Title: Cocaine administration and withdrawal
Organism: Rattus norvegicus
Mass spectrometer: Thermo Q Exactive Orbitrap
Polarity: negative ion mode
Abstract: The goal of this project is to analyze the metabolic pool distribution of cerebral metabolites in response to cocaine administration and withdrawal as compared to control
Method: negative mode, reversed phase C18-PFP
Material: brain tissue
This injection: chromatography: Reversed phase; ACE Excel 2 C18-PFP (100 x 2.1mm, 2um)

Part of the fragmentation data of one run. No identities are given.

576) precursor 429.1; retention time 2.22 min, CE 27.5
225.1:999 203.0:224 298.1:180 226.1:81 400.0:74 299.1:54 401.2:35 204.0:26 166.9:26

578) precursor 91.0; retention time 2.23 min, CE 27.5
91.0:999 70.9:84 59.0:45 89.0:38

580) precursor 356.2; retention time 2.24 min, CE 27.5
194.3:999

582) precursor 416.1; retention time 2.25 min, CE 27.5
399.1:999 398.2:76 373.3:59 223.0:30

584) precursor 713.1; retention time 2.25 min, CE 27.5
356.1:999 669.1:27 695.3:22 353.8:21 601.3:20

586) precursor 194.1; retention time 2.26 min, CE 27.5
122.9:999 194.0:563 135.0:142 124.1:72 122.1:69 134.4:42 136.1:32

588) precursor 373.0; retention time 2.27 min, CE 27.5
149.0:999 223.1:618 356.1:297 355.1:107 206.0:49 354.4:41 329.3:33 328.2:30 285.1:26 205.1:23 121.0:22

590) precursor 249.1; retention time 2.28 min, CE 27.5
130.9:999 174.0:85 113.0:38 205.1:24 74.0:23

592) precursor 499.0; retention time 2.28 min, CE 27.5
249.0:999

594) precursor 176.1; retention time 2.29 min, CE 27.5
175.9:999 148.0:49 149.1:6

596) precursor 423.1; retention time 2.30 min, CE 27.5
217.0:999 379.1:332 218.1:90 261.1:67 380.1:59 249.1:25

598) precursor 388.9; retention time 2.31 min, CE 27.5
194.0:999

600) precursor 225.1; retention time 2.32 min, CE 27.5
82.9:999 207.0:626 143.0:199 181.0:149 125.0:116 81.0:109 209.1:73 130.1:71 208.1:57 125.9:40 192.2:38 84.0:30 180.1:28 196.2:21 127.1:21

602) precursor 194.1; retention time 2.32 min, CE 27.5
123.0:999 194.0:797 135.0:199 124.0:46 122.1:42

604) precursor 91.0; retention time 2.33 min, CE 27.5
90.9:999 70.9:86 59.0:72 88.9:54

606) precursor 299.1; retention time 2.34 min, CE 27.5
162.0:999 280.1:70 281.0:48 282.1:43 256.2:30 283.0:29 123.9:27 255.2:26 270.1:25

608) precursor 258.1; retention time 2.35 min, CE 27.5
199.0:999 240.1:200 178.0:92 169.9:92 241.2:52 74.0:49 126.0:48 214.1:26 239.5:24 145.1:24 213.1:23 212.1:21

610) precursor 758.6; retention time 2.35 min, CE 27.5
740.9:999 749.9:594 739.6:528 727.7:425 737.8:421 607.4:344 742.4:283 548.9:263 565.2:260 606.5:259 646.8:256 512.1:248 712.3:248 498.0:239 683.0:237 681.2:223 639.5:211 737.0:194 714.2:176 535.3:174 728.4:171 523.3:163 698.3:159 743.2:158 709.3:154 608.2:150 610.3:149 503.4:139

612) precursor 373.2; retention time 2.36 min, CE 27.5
148.9:999 223.0:580 356.0:394 355.0:316 311.2:100 285.2:82 357.2:62 328.9:50 224.0:45 206.0:27 340.3:25 299.1:23 330.0:22 150.1:21 328.1:21

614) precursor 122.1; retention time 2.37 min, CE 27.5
121.9:999 78.0:139 76.9:24

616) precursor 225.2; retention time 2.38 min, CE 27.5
83.0:999 207.1:578 143.0:273 209.1:212 81.0:140 125.1:127 208.2:91 181.1:65 83.9:41 210.2:27 129.9:20

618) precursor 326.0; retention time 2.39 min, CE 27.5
282.0:999 283.1:70 206.0:63

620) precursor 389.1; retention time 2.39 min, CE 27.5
309.1:999 307.2:842 233.0:266 263.1:238 310.2:171 289.1:134 277.0:123 308.1:113 265.1:80 374.1:58 234.1:46 345.2:41 264.1:34 245.1:31 278.2:31 248.2:28 195.0:23 259.0:20

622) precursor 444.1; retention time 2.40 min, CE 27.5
400.1:999 427.0:656 383.1:330 192.1:193 207.0:87 283.2:35 190.1:29

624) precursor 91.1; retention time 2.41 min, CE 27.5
90.9:999 71.0:72 58.9:46 88.9:32

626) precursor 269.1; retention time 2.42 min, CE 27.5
251.1:999 131.1:388 225.1:373 194.1:125 255.1:101 207.1:72 181.1:51 252.1:38 113.1:34 150.1:31 240.9:26 176.1:21

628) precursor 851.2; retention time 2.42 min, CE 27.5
820.6:999 833.2:677 819.9:597 842.1:455 834.0:363 499.1:305 829.2:276 741.0:242 811.1:105 750.1:73 830.2:73 579.2:70 731.8:70 272.2:69 828.2:57 517.3:50 821.5:47 827.1:46 824.2:46 807.1:42 426.4:42 732.6:41 718.9:41 801.1:38 518.3:36 789.5:31 802.4:26 785.4:25

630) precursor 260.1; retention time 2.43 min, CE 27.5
130.9:999

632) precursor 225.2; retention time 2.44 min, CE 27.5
192.0:999 83.0:500 207.1:287 193.1:214 143.1:124 81.1:82 181.1:66 125.0:49 208.1:37 209.0:24 84.0:22

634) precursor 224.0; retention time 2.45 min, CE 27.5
192.0:999

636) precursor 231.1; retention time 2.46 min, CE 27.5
156.1:999 74.0:729 187.1:57 188.2:44 157.0:26 213.1:22

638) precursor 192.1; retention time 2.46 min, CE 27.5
149.9:999 192.0:658 174.0:280 120.9:106 133.0:78 151.0:67 165.1:61 175.1:24

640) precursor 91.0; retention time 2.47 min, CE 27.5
91.0:999 71.1:102 59.0:78 89.0:53

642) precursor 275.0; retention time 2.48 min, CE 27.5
126.9:999 231.1:219 147.0:194 230.0:109 109.0:96 232.1:44 257.1:37 240.1:31 246.1:25 256.0:23 148.2:22

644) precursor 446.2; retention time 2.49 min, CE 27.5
366.2:999 364.2:144 367.3:122 402.2:54 334.2:54 222.1:36 427.2:34 365.3:34 429.1:32 401.0:29 428.0:25

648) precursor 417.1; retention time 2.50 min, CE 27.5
373.3:999 398.2:974 355.3:863 399.2:771 370.1:671 337.2:648 371.3:539 341.3:517 372.3:512 356.2:505 374.2:467 400.1:387 340.4:386 354.3:379 342.3:281 209.2:234 207.1:188 393.7:187 396.0:176 312.2:175 330.2:165 357.2:147 385.3:145 311.5:142 285.2:141 208.1:140 206.1:138 338.0:101

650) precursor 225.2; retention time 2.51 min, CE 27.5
83.0:999 207.0:484 192.1:229 143.0:202 80.9:127 125.0:80 84.0:48 208.1:47 193.0:44 209.2:35 194.0:32 181.2:31 178.1:23

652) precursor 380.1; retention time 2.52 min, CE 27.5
363.1:999 364.1:61

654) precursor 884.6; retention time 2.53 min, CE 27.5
773.6:999 765.1:242 764.4:169 774.5:128 755.5:79 865.5:38 834.1:34 866.6:28 756.4:25

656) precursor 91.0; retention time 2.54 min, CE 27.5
90.9:999 70.9:103 59.0:48 89.0:42

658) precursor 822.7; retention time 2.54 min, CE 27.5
792.1:999 804.5:900 791.4:690 805.2:667 813.5:580 800.6:519 795.5:318 782.7:182 796.3:147 803.8:139 799.6:129 798.5:110 777.7:97 801.4:88 814.3:79 778.3:63 762.6:61 599.4:59 770.1:58 720.2:48 729.1:45 722.5:43 748.0:41 790.2:41 780.2:40 806.1:38 323.0:37 620.2:37

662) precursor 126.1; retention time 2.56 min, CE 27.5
126.1:999 81.0:6

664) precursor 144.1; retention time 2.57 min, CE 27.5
144.0:999 125.1:15 99.1:13

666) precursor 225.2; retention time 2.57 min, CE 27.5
83.0:999 207.2:555 143.0:235 81.0:184 192.0:103 209.0:91 125.1:72 208.2:53 181.1:32 83.9:25 225.2:22

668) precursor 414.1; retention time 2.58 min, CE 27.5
397.1:999 341.2:501 353.1:274 396.2:266 190.0:151 334.2:40 294.1:40 370.2:39 355.2:35 293.0:35 379.1:33 192.0:31 378.0:29 323.2:28 352.2:27 311.2:22

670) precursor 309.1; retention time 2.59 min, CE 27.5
265.0:999 266.0:56

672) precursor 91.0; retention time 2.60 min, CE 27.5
90.9:999 70.9:93 59.0:53 89.0:42

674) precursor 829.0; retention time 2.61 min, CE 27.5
414.2:999 397.1:62 353.2:47 341.2:25

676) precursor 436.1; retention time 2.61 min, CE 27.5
419.1:999 420.1:204 377.0:81 341.1:74 360.0:63 363.2:29

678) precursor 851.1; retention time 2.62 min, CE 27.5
834.1:999 436.1:981 817.2:211 419.0:159 414.3:136 833.0:55 835.2:51 509.3:27 397.0:23 829.1:23 437.1:21

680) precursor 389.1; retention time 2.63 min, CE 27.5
307.2:999 263.1:331 289.2:149 308.1:144 248.0:76 245.1:72 233.0:45 264.2:45 309.1:39 195.0:37 292.3:36 230.0:32 231.1:29 290.1:21
